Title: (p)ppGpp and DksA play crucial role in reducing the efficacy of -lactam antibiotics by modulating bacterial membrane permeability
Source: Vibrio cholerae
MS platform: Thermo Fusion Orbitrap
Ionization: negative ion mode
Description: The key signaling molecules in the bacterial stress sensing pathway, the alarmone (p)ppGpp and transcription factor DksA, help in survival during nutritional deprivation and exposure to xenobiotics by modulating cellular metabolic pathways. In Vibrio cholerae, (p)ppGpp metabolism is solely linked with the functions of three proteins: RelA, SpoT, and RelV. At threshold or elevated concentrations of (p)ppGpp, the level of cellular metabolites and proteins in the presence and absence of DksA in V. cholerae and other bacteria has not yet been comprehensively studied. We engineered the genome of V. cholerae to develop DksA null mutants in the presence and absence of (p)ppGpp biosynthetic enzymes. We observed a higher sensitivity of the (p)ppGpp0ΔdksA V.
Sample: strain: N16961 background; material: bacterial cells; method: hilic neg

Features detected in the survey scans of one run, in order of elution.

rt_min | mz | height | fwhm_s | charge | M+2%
15.84 | 114.019 | 1.8e4 | 431 | - | -
15.84 | 254.891 | 5.0e3 | 48 | - | -
15.87 | 116.972 | 5.3e4 | 9 | - | -
15.87 | 134.047 | 3.7e4 | 34 | - | -
15.87 | 132.982 | 1.2e4 | 428 | - | -
15.90 | 129.056 | 4.3e4 | 48 | - | -
15.90 | 96.009 | 8.6e3 | 104 | - | -
15.96 | 201.026 | 4.4e4 | 297 | - | -
15.96 | 264.843 | 1.1e4 | 72 | - | -
15.96 | 299.003 | 5.3e3 | 325 | - | -
16.02 | 376.964 | 5.4e3 | 57 | - | -
16.05 | 75.009 | 4.8e4 | 106 | - | -
16.05 | 171.103 | 3.9e4 | 23 | - | -
16.05 | 187.010 | 5.6e3 | 145 | - | -
16.08 | 108.902 | 5.5e4 | 58 | - | -
16.08 | 312.933 | 7.2e3 | 134 | - | -
16.11 | 215.010 | 6.1e3 | 34 | - | -
16.11 | 670.837 | 5.6e3 | 78 | - | -
16.14 | 115.040 | 4.6e4 | 21 | - | -
16.17 | 116.972 | 5.3e4 | 18 | - | -
16.17 | 384.867 | 1.8e4 | 607 | - | -
16.20 | 143.071 | 3.9e4 | 11 | - | -
16.20 | 157.087 | 3.8e4 | 65 | - | -
16.20 | 134.047 | 3.6e4 | 41 | - | -
16.22 | 336.778 | 5.3e3 | 28 | - | -
16.25 | 194.956 | 6.5e3 | 83 | - | -
16.25 | 568.767 | 4.8e3 | 74 | - | -
16.31 | 624.746 | 6.4e3 | 42 | - | -
16.31 | 324.982 | 5.1e3 | 12 | - | -
16.34 | 474.222 | 4.9e3 | 32 | - | -
16.37 | 83.025 | 3.3e4 | 108 | - | -
16.37 | 199.098 | 6.3e3 | 67 | - | -
16.37 | 238.801 | 5.7e3 | 187 | - | -
16.37 | 290.936 | 5.7e3 | 242 | - | -
16.40 | 143.071 | 4.4e4 | 56 | - | -
16.40 | 129.056 | 4.3e4 | 18 | - | -
16.40 | 172.958 | 2.7e4 | 550 | - | -
16.43 | 98.025 | 3.7e4 | 7 | - | -
16.43 | 648.791 | 4.8e3 | 21 | - | -
16.46 | 202.026 | 7.3e3 | 444 | - | -
16.46 | 163.040 | 6.3e3 | 85 | - | -
16.46 | 272.970 | 5.5e3 | 217 | - | -
16.49 | 232.976 | 5.4e3 | 58 | - | -
16.52 | 380.889 | 5.0e3 | 116 | - | -
16.58 | 115.040 | 4.7e4 | 12 | - | -
16.58 | 98.025 | 3.9e4 | 44 | - | -
16.58 | 134.944 | 6.6e3 | 80 | - | -
16.58 | 156.067 | 5.9e3 | 48 | - | -
16.58 | 176.981 | 4.9e3 | 173 | - | -
16.61 | 127.001 | 3.0e4 | 7 | - | -
16.61 | 112.004 | 5.2e3 | 106 | - | -
16.64 | 566.769 | 5.8e3 | 194 | - | -
16.64 | 296.919 | 5.0e3 | 154 | - | -
16.67 | 241.181 | 6.1e3 | 19 | - | -
16.67 | 126.019 | 5.8e3 | 56 | - | -
16.67 | 254.891 | 5.1e3 | 33 | - | -
16.70 | 192.959 | 1.7e4 | 437 | - | -
16.72 | 143.021 | 5.2e3 | 140 | - | -
16.78 | 134.047 | 3.6e4 | 23 | - | -
16.78 | 314.980 | 1.1e4 | 378 | - | -
16.78 | 330.898 | 7.2e3 | 30 | - | -
16.81 | 87.009 | 2.2e4 | 502 | - | -
16.81 | 232.979 | 6.6e3 | 56 | - | -
16.84 | 129.056 | 4.4e4 | 56 | - | -
16.87 | 98.967 | 4.9e4 | 64 | - | -
16.90 | 534.848 | 5.5e3 | 106 | - | -
16.93 | 221.067 | 5.3e3 | 242 | - | -
16.93 | 111.045 | 4.8e3 | 283 | - | -
16.96 | 158.090 | 5.2e3 | 235 | - | -
16.96 | 420.721 | 4.9e3 | 85 | - | -
16.99 | 115.040 | 4.8e4 | 26 | - | -
16.99 | 127.001 | 3.4e4 | 25 | - | -
16.99 | 134.944 | 7.1e3 | 44 | - | -
17.02 | 98.967 | 4.4e4 | 11 | - | -
17.02 | 174.992 | 3.8e4 | 534 | - | -
17.02 | 212.989 | 9.4e3 | 69 | - | -
17.02 | 127.040 | 6.2e3 | 198 | - | -
17.02 | 221.150 | 5.8e3 | 132 | - | -
17.11 | 145.050 | 6.1e3 | 44 | - | -
17.11 | 420.897 | 5.0e3 | 21 | - | -
17.14 | 115.040 | 4.5e4 | 9 | - | -
17.17 | 662.767 | 6.2e3 | 168 | - | -
17.17 | 96.960 | 5.2e3 | 67 | - | -
17.20 | 270.216 | 4.9e3 | 78 | - | -
17.22 | 94.030 | 5.4e3 | 210 | - | -
17.25 | 180.088 | 6.1e3 | 157 | - | -
17.28 | 158.082 | 6.2e3 | 109 | - | -
17.28 | 183.103 | 5.7e3 | 157 | - | -
17.28 | 670.838 | 5.6e3 | 79 | - | -
17.28 | 622.749 | 5.4e3 | 78 | - | -
17.28 | 111.009 | 5.2e3 | 182 | - | -
17.31 | 134.894 | 3.0e4 | 127 | - | -
17.34 | 115.040 | 4.8e4 | 11 | - | -
17.37 | 116.972 | 5.3e4 | 99 | - | -
17.37 | 236.971 | 5.7e3 | 71 | - | -
17.37 | 129.019 | 5.1e3 | 490 | - | -
17.40 | 127.001 | 3.2e4 | 18 | - | -
17.40 | 110.025 | 9.0e3 | 94 | - | -
17.40 | 219.175 | 5.1e3 | 39 | - | -
17.43 | 134.047 | 3.7e4 | 16 | - | -
17.43 | 150.948 | 6.0e3 | 72 | - | -
17.52 | 408.771 | 5.0e3 | 25 | - | -
17.58 | 176.936 | 6.2e3 | 139 | - | -
17.58 | 640.720 | 4.9e3 | 44 | - | -
17.61 | 336.888 | 4.8e3 | 101 | - | -
17.64 | 102.019 | 1.2e4 | 437 | - | -
17.67 | 171.103 | 4.2e4 | 131 | - | -
17.67 | 113.024 | 1.3e4 | 156 | - | -
17.70 | 134.047 | 3.5e4 | 18 | - | -
17.70 | 130.051 | 6.3e3 | 295 | - | -
17.72 | 129.056 | 4.5e4 | 16 | - | -
17.72 | 240.798 | 5.8e3 | 94 | - | -
17.72 | 306.853 | 4.9e3 | 90 | - | -
17.75 | 140.035 | 5.9e3 | 76 | - | -
17.78 | 115.040 | 5.2e4 | 35 | - | -
17.81 | 127.001 | 2.9e4 | 16 | - | -
17.81 | 312.927 | 4.8e3 | 115 | - | -
17.84 | 98.025 | 4.3e4 | 143 | - | -
17.84 | 85.004 | 1.0e4 | 175 | - | -
17.84 | 231.006 | 4.9e3 | 76 | - | -
17.87 | 173.118 | 7.4e3 | 80 | - | -
17.87 | 624.746 | 5.7e3 | 21 | - | -
17.90 | 141.056 | 6.4e3 | 302 | - | -
17.93 | 134.047 | 3.5e4 | 12 | - | -
17.93 | 135.031 | 5.6e3 | 21 | - | -
17.96 | 129.056 | 4.4e4 | 18 | - | -
17.96 | 148.061 | 7.5e3 | 37 | - | -
17.96 | 123.028 | 6.1e3 | 74 | - | -
18.02 | 534.848 | 4.9e3 | 23 | - | -
18.08 | 143.071 | 4.4e4 | 71 | - | -
18.08 | 220.147 | 3.3e4 | 239 | - | -
18.08 | 320.747 | 4.8e3 | 148 | - | -
18.11 | 72.993 | 2.0e4 | 249 | - | -
18.19 | 134.047 | 3.4e4 | 11 | - | -
18.19 | 124.040 | 1.3e4 | 568 | - | -
18.22 | 115.040 | 4.6e4 | 23 | - | -
18.22 | 173.082 | 4.8e3 | 279 | - | -
18.25 | 159.103 | 1.0e4 | 124 | - | -
18.25 | 213.186 | 4.9e3 | 60 | - | -
18.28 | 87.020 | 6.9e3 | 131 | - | -
18.28 | 103.003 | 6.9e3 | 90 | - | -
18.31 | 145.050 | 6.1e3 | 136 | - | -
18.34 | 88.004 | 8.1e3 | 74 | - | -
18.37 | 116.972 | 5.3e4 | 14 | - | -
18.37 | 100.004 | 1.2e4 | 405 | - | -
18.37 | 387.276 | 4.9e3 | 62 | - | -
18.43 | 137.024 | 8.8e3 | 346 | - | -
18.46 | 352.919 | 5.3e3 | 90 | - | -
18.49 | 98.967 | 4.9e4 | 94 | - | -
18.49 | 136.941 | 5.9e3 | 186 | - | -
18.55 | 143.071 | 4.4e4 | 16 | - | -
18.55 | 328.901 | 1.0e4 | 392 | - | -
18.58 | 157.050 | 5.6e3 | 34 | - | -
18.61 | 254.891 | 5.6e3 | 88 | - | -
18.67 | 129.056 | 4.6e4 | 34 | - | -
18.67 | 171.066 | 6.6e3 | 149 | - | -
18.70 | 117.019 | 2.0e4 | 360 | - | -
18.70 | 394.878 | 1.0e4 | 57 | - | -
18.79 | 105.019 | 3.4e4 | 375 | - | -
18.82 | 157.087 | 4.2e4 | 134 | - | -
18.82 | 185.118 | 1.8e4 | 722 | - | -
18.85 | 129.056 | 4.3e4 | 11 | - | -
18.85 | 310.935 | 2.7e4 | 600 | - | -
18.85 | 117.056 | 1.2e4 | 127 | - | -
18.85 | 330.898 | 5.7e3 | 89 | - | -
18.88 | 352.945 | 8.6e3 | 113 | - | -
18.88 | 155.071 | 6.5e3 | 163 | - | -
18.88 | 143.021 | 5.3e3 | 83 | - | -
18.90 | 127.001 | 3.7e4 | 12 | - | -
18.90 | 492.856 | 4.8e3 | 82 | - | -
18.93 | 143.071 | 4.2e4 | 27 | - | -
18.99 | 264.961 | 1.4e4 | 278 | - | -
18.99 | 145.087 | 1.3e4 | 726 | - | -
19.02 | 129.056 | 4.4e4 | 16 | - | -
19.02 | 134.895 | 3.5e4 | 92 | - | -
19.05 | 112.999 | 6.0e3 | 105 | - | -
19.05 | 157.051 | 5.1e3 | 46 | - | -
19.08 | 115.040 | 5.0e4 | 37 | - | -
19.11 | 83.025 | 3.1e4 | 74 | - | -
19.11 | 336.971 | 5.1e3 | 99 | - | -
19.14 | 436.871 | 7.9e3 | 82 | - | -
19.14 | 176.981 | 5.5e3 | 85 | - | -
19.17 | 99.009 | 7.9e3 | 48 | - | -
19.20 | 143.071 | 4.7e4 | 58 | - | -
19.20 | 144.066 | 5.9e3 | 233 | - | -
19.20 | 295.203 | 5.2e3 | 44 | - | -
19.23 | 115.040 | 4.6e4 | 18 | - | -
19.23 | 127.015 | 8.4e3 | 294 | - | -
19.23 | 103.040 | 8.0e3 | 161 | - | -
19.23 | 215.033 | 5.0e3 | 145 | - | -
19.26 | 116.035 | 1.5e4 | 506 | - | -
19.26 | 158.082 | 6.0e3 | 94 | - | -
19.26 | 420.721 | 4.9e3 | 21 | - | -
19.26 | 164.035 | 4.9e3 | 48 | - | -
19.29 | 169.877 | 1.7e4 | 772 | - | -
19.29 | 362.938 | 8.5e3 | 253 | - | -
19.29 | 173.551 | 5.3e3 | 14 | - | -
19.32 | 270.208 | 7.1e3 | 9 | - | -
19.32 | 155.046 | 6.2e3 | 25 | - | -
19.35 | 157.087 | 4.4e4 | 64 | - | -
